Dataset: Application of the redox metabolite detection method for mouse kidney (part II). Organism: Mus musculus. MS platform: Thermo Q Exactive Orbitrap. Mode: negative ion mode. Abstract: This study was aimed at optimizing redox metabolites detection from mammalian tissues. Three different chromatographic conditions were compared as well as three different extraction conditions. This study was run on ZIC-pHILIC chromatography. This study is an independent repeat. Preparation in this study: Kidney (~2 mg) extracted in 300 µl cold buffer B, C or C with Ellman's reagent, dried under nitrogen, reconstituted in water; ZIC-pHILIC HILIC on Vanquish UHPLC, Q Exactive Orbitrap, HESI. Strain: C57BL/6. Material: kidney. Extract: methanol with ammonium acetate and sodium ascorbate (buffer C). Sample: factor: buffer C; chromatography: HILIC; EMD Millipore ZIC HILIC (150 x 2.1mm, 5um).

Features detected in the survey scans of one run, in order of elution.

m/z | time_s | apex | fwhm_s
392.097 | 594 | 1.5e5 | 14
322.983 | 594 | 1.5e5 | 10
193.072 | 594 | 1.2e5 | 10
72.993 | 594 | 1.1e5 | 9
169.986 | 594 | 9.6e4 | 7
444.068 | 594 | 9.2e4 | 9
116.035 | 594 | 9.0e4 | 6
245.056 | 594 | 8.6e4 | 4
388.034 | 594 | 8.6e4 | 9
250.039 | 594 | 8.1e4 | 4
561.072 | 594 | 8.1e4 | 4
412.078 | 594 | 7.8e4 | 9
250.093 | 595 | 2.3e5 | 15
331.126 | 595 | 1.2e5 | 15
174.088 | 595 | 7.2e5 | 15
132.036 | 595 | 4.9e5 | 9
365.038 | 595 | 4.7e5 | 13
257.126 | 595 | 4.5e5 | 12
374.086 | 595 | 3.7e5 | 15
343.092 | 595 | 2.8e5 | 13
526.086 | 595 | 2.0e5 | 7
200.069 | 595 | 2.0e5 | 13
305.047 | 595 | 1.9e5 | 8
129.056 | 595 | 1.7e5 | 42
398.058 | 595 | 1.3e5 | 19
306.047 | 595 | 1.3e5 | 9
317.028 | 595 | 1.2e5 | 10
359.964 | 595 | 1.2e5 | 7
284.039 | 595 | 1.0e5 | 11
429.128 | 595 | 1.0e5 | 6
192.988 | 597 | 4.9e5 | 13
326.111 | 597 | 1.5e5 | 16
248.984 | 597 | 1.5e5 | 14
272.054 | 597 | 1.2e5 | 9
341.026 | 597 | 1.1e5 | 10
406.044 | 597 | 9.9e4 | 6
362.051 | 597 | 9.6e4 | 10
226.964 | 597 | 9.5e4 | 9
346.040 | 597 | 9.1e4 | 12
272.089 | 597 | 8.7e4 | 9
